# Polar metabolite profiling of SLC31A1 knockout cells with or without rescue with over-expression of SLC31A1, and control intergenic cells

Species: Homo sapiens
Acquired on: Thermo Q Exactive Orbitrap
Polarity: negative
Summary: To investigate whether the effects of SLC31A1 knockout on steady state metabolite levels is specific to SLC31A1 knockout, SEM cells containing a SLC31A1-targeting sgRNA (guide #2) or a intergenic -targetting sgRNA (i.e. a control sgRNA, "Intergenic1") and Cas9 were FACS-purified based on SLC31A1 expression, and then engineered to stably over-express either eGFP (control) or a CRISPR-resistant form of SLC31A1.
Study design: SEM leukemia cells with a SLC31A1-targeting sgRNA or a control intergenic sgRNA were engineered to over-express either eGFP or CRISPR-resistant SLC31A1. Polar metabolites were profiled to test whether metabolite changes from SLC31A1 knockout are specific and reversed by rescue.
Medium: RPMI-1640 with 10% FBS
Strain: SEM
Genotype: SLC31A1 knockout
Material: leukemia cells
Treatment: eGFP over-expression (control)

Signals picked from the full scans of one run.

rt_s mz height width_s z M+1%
88 292.892 9.1e5 3 - -
88 130.041 9.0e5 6 - -
88 175.063 8.5e5 6 - -
88 370.869 7.8e5 6 - -
88 159.068 7.8e5 6 - -
88 120.057 7.4e5 6 - -
88 118.041 6.6e5 6 - -
88 114.936 6.2e5 10 - -
88 147.068 6.2e5 6 - -
88 189.078 6.1e5 6 - -
88 310.902 5.9e5 6 - -
88 162.067 5.5e5 6 - -
88 187.063 5.5e5 5 - -
88 150.067 5.4e5 6 - -
88 177.078 5.3e5 6 - -
88 198.079 5.2e5 6 - -
88 186.079 5.1e5 6 - -
88 202.074 5.0e5 6 - -
88 161.047 4.9e5 6 - -
88 108.020 4.9e5 6 - -
88 160.052 4.8e5 6 - -
88 121.041 4.6e5 6 - -
88 119.025 4.4e5 6 - -
88 214.074 4.2e5 6 - -
88 172.063 4.0e5 6 - -
88 254.907 3.9e5 5 - -
88 144.057 3.9e5 6 - -
88 149.047 3.7e5 5 - -
88 233.924 3.7e5 6 - -
88 173.957 3.6e5 6 - -
88 430.836 3.6e5 6 - -
88 201.078 3.6e5 6 - -
88 164.047 3.5e5 6 - -
88 185.083 3.5e5 5 - -
88 228.089 3.4e5 4 - -
88 210.079 3.3e5 6 - -
88 152.047 3.3e5 5 - -
88 225.089 3.3e5 4 - -
88 166.062 3.2e5 6 - -
88 146.036 3.1e5 6 - -
